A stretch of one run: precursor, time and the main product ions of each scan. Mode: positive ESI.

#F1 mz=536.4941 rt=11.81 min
strong (>30%): 129.9857 256.2583 264.2067 282.3119 283.1987 284.2948 330.8396 336.9375 338.3636 492.5481 532.6158 533.3544 533.5743 534.5558

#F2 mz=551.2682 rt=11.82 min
strong (>30%): 108.0835 122.1002 265.9680 282.3154 283.2703 283.3105 297.3300 298.3423 464.5073 481.2594 508.5458 512.3573 548.5105 549.5786

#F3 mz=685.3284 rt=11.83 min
strong (>30%): 683.4313
medium (5-30%): 119.0874 150.1255 199.1348 219.2122 226.9534 266.1084 273.2717 362.9361 379.9170 430.9087 681.4288 683.5248 683.6433

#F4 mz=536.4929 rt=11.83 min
strong (>30%): 143.0379 189.0881 226.9524 254.2806 265.9618 268.2976 271.1212 282.3174 284.2964 423.3129 470.3505 506.5982 533.3624 533.5589

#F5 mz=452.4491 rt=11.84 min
strong (>30%): 93.9533 136.1101 141.1261 216.9201 232.9718 243.2892 288.0424 367.1816 370.3610 382.9120 385.1696 413.2682 449.2637 449.3342

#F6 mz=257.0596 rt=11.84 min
strong (>30%): 158.0943 167.1556 173.9486 189.0825 190.0580 193.1043 213.1471 214.1360 217.9971 255.0783 255.1487 255.2121

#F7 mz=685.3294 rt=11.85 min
strong (>30%): 683.4316
medium (5-30%): 135.0079 150.1320 158.9650 174.0981 226.9514 243.9419 269.2239 385.2633 405.7298 547.4498 666.4576 682.6321 683.6294

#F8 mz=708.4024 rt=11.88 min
strong (>30%): 495.2638 551.3276 663.4540 664.4557
medium (5-30%): 383.1393 439.2028 496.2663 497.2677 552.3279 607.3895 608.3928 665.4661
weak (<5%): 440.2082 553.3334

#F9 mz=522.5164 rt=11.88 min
strong (>30%): 268.3002 270.3141 271.3197 456.3218 519.5665 520.5647
medium (5-30%): 123.1166 255.2936 271.1440 283.2809 320.8634 436.2829 507.5747 519.2975

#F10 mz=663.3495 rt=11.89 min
strong (>30%): 226.9501 439.2011 495.2645 496.2678 607.3892
medium (5-30%): 311.2904 327.0876 362.9341 383.1365 440.2056 551.3276 608.3956 660.4934 661.4576

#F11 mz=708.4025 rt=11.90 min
strong (>30%): 495.2654 551.3270 663.4529 664.4556
medium (5-30%): 439.2032 496.2675 497.2708 552.3311 607.3881 608.3943 665.4586
weak (<5%): 383.1376 440.2041 553.3378

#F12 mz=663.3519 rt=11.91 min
strong (>30%): 439.2005 495.2655 607.3895
medium (5-30%): 226.9488 307.1108 362.9237 383.1387 440.2083 441.2094 496.2691 551.3234 552.3362 608.3912 661.4929

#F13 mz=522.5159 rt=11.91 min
strong (>30%): 175.0816 184.8947 218.9206 241.2758 270.2767 270.3174 270.9803 296.3318 320.8710 354.2225 455.3205 459.0172 519.5582 520.5785

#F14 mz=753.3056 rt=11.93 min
strong (>30%): 685.4368 686.4400
medium (5-30%): 94.0673 209.0423 226.9547 427.2830 495.2596 614.1689 683.4364 687.4477 688.4372 711.3809 749.5074 750.4580

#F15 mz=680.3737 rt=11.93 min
strong (>30%): 495.2670 551.3290 663.4536 664.4603
medium (5-30%): 439.2022 440.2094 496.2681 497.2727 552.3353 607.3912 608.3934 665.4600
weak (<5%): 441.2160 666.4705

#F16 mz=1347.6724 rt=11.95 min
strong (>30%): 685.4366 686.4388
medium (5-30%): 687.4387
weak (<5%): 77.0352 226.9474 430.9202 635.8987 644.4480 666.4976 686.1993 686.3714 686.5457 781.5183 1013.8177

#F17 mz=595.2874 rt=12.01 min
strong (>30%): 226.9498 235.0237 283.1864 293.0969 311.2874 462.2723 525.2872 526.2908 532.3358 553.4451 555.4562 591.8508 593.3658 593.4634

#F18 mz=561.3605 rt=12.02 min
strong (>30%): 235.1312
medium (5-30%): 236.1335 319.2238 558.5598 559.5150
weak (<5%): 237.1366 249.1418 250.1536 263.1623 320.2288 321.2399 515.4366 559.3818 559.4338

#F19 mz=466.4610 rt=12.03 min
strong (>30%): 107.9678 129.9869 244.9531 247.9772 333.9671 403.3334 419.3149 463.2671 463.3031 463.7814
medium (5-30%): 174.9346 228.2460 242.2448 242.2744

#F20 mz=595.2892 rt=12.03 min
strong (>30%): 226.9500 230.1107 254.2747 294.9383 307.1655 430.9154 483.4229 525.2835 526.2924 553.4512 557.4795 592.4736 593.3957 593.4810

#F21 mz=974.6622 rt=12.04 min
strong (>30%): 226.9519
medium (5-30%): 227.9605 235.1318 294.9360 313.2041 362.9247 430.9021 434.2860 441.3029 498.8983 566.8852 702.8710 770.8375 838.8312

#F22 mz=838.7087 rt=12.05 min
strong (>30%): 226.9519 566.8967
medium (5-30%): 134.1007 158.9646 173.0778 182.9875 294.9408 362.9236 430.9228 447.9070 498.9035 702.8673 771.4904 835.6462

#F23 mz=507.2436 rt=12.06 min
strong (>30%): 226.9527 258.2830 358.2694 371.1685 437.2404 438.2268 441.2950 469.3400 504.2786 504.3078 504.5214 505.3282 505.3535 505.5189

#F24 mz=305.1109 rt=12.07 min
strong (>30%): 207.0647 236.8003 249.2140 259.8363 266.1225 303.1027 303.1432
medium (5-30%): 98.9190 105.0721 188.9630 226.9586 287.9592 294.2505 303.1964

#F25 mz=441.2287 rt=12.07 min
strong (>30%): 185.0823 221.1591 284.3036 300.2132 315.1531 336.2585 338.3791 371.1639 372.1762 373.0328 375.0379 376.2644 439.2375 439.3312

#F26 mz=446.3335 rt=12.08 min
strong (>30%): 107.0519 135.0101 223.0670 226.9534 243.9424 244.9306 310.0082 377.1760 381.2798 385.2184 399.2364 443.2603 443.2974 444.2392

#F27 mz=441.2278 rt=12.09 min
strong (>30%): 210.1097 226.9553 232.9894 287.1218 303.1282 336.2511 345.1642 371.1619 376.2348 387.2729 399.2567 406.2101 438.2420 439.2470

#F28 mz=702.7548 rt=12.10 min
strong (>30%): 158.9628 226.9513 362.9229 430.9144 498.8980
medium (5-30%): 142.9352 214.9661 294.9315 345.2085 431.9137 451.3527 566.8781 699.4875 700.6185

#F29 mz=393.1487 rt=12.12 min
strong (>30%): 149.0156 151.0338 158.9651 167.0269 167.0860 173.1384 226.9504 311.1955 332.2047 338.1468 390.2578 391.1524 391.1899 391.2494

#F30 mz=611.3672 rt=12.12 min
strong (>30%): 218.1262 259.1292
medium (5-30%): 204.1118 217.1201 226.9473 231.1315 258.1586 260.0595 260.1335 311.2365 329.2408 353.2430 369.2400 609.3533

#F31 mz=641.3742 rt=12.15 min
strong (>30%): 639.4114
medium (5-30%): 226.9487 283.2634 353.2147 371.1634 471.0993 471.3476 489.3575 570.3162 601.3420 609.4498 638.5706 638.6069 638.6839

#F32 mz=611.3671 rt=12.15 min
strong (>30%): 218.1280 259.1313
medium (5-30%): 167.1100 226.9945 250.1210 258.1633 260.1353 261.2592 283.2543 298.2379 339.1982 369.2426 370.2466 371.2515

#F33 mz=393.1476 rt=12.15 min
strong (>30%): 134.0960 149.0245 158.1000 158.9630 226.9527 243.9393 275.1214 307.2080 311.1304 351.0998 373.2327 390.2065 390.2571 391.2772

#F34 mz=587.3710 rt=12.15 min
strong (>30%): 275.1618
medium (5-30%): 276.1647 277.1705 346.2460 378.2341 585.2724
weak (<5%): 125.9954 158.9748 248.1679 256.1827 261.1499 554.3724 584.6034 585.3593

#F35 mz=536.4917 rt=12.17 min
strong (>30%): 125.1166 129.9864 226.9464 254.2841 265.9839 281.0500 282.3151 284.2938 299.0589 401.9477 533.3628 533.5769 534.3558 534.5717

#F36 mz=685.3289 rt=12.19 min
strong (>30%): 683.4306
medium (5-30%): 158.9622 176.0656 243.9439 271.0793 327.2158 361.8710 362.9359 378.9048 401.3314 430.8232 541.9110 614.3448 683.5717

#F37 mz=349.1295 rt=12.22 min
strong (>30%): 145.9662 149.1327 203.1003 265.1911 346.1908 347.1510 347.2463

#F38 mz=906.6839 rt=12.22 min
strong (>30%): 226.9506 903.5667 904.5643
medium (5-30%): 362.9240 492.2466 494.5627 498.9019 506.2265 515.2310 567.2091 575.2638 631.5001 634.8773 886.5322

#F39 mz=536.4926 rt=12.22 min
strong (>30%): 122.1012 136.1220 200.9563 226.9528 227.9636 243.9451 265.9590 281.0448 284.2927 285.3125 336.9194 533.5720 533.8206 534.5824

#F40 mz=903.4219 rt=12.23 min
strong (>30%): 226.9505
medium (5-30%): 158.9614 362.9214 430.9136 494.5726 498.8981 547.2746 575.2636 593.2806 607.3174 627.2278 634.8646 662.3000 702.8506

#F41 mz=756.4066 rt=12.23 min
strong (>30%): 150.1332 158.9683 216.9254 224.0684 226.9533 273.2888 328.0009 507.4014 693.4819 695.4778 709.4756 720.7412 752.4839 753.7859

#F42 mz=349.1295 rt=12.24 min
strong (>30%): 160.1253 198.9780 216.9147 226.9520 281.0942 331.2524 345.7279 347.1403 347.2568

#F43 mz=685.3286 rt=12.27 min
strong (>30%): 683.4308
medium (5-30%): 130.1591 158.9641 175.0819 216.0976 226.9519 311.3156 311.9444 338.2463 362.9237 619.5187 681.5558 683.5698 683.6389

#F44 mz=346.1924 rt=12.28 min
strong (>30%): 107.9677 142.9572 232.9782 241.0784 277.1676 279.1556 304.9755 344.1444 344.3490

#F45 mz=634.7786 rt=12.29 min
strong (>30%): 158.9652 226.9508 362.9249 430.9131
medium (5-30%): 227.9544 339.1868 469.9234 498.9002 499.8955 566.8871 569.3124 598.4380 631.4695 632.4631

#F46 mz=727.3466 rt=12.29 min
strong (>30%): 226.9513 685.4310 686.4387
medium (5-30%): 135.1159 158.9663 245.1583 292.2694 313.1683 434.3070 516.8392 687.4424 707.9642 725.3926 725.4393

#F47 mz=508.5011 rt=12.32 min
strong (>30%): 161.0584 191.1683 232.1286 270.3101 304.9672 334.8040 371.1682 441.3002 442.2955 447.3516 451.8157 464.5216 471.1107 506.3349

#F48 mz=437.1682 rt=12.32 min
strong (>30%): 371.1599 434.2883 435.2854
medium (5-30%): 113.1355 129.9980 234.9873 300.9659 317.2318 374.2705 375.2722 376.2713 388.8623 434.2248 435.4682

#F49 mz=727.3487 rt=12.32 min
strong (>30%): 685.4340
medium (5-30%): 158.9630 226.9502 311.2891 320.2445 325.0665 335.1064 347.2207 524.8398 684.2452 686.4353 687.4348 725.4355 725.7040

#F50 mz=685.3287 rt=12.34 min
strong (>30%): 683.4327
medium (5-30%): 130.0410 150.1227 158.9675 226.9471 257.1799 272.0825 361.0534 362.9245 363.4129 482.9327 520.5714 683.5532 683.6295

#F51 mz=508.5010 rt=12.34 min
strong (>30%): 166.0873 232.9934 304.1177 361.2273 371.1549 398.0394 437.2461 441.2964 442.3032 454.4843 464.4485 471.0969 505.5209 506.5539

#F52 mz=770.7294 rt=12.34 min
strong (>30%): 226.9501 430.9140 498.8990
medium (5-30%): 108.0794 120.9887 158.9654 362.9265 431.9215 547.1671 566.8869 567.8915 568.9037 767.4309 768.4469

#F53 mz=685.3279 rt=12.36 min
strong (>30%): 683.4338
medium (5-30%): 158.9657 175.9548 203.0721 225.1959 226.9505 311.2915 373.2322 430.9102 519.2411 681.4169 681.5768 682.7269 683.5701

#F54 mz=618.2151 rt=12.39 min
strong (>30%): 315.0556 333.0648 521.2199 523.2213 577.2853 578.2886
medium (5-30%): 316.0560 317.0562 334.0705 335.0633 522.2313 524.2296 579.2827 580.2972

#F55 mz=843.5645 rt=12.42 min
strong (>30%): 433.3434
medium (5-30%): 158.9645 226.9550 293.2130 305.8660 362.9260 430.9023 434.3466 451.3532 466.5330 490.2726 634.8949 841.1680 841.6967

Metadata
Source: Cyanobacteria
Mass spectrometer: maXis
Study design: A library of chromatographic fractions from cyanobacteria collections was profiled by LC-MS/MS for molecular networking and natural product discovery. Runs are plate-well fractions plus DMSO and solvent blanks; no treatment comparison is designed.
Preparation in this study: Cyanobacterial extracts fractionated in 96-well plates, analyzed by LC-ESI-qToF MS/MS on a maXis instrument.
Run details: method: LC-ESI-qToF MS/MS, maXis
Project: Cyanobacteria
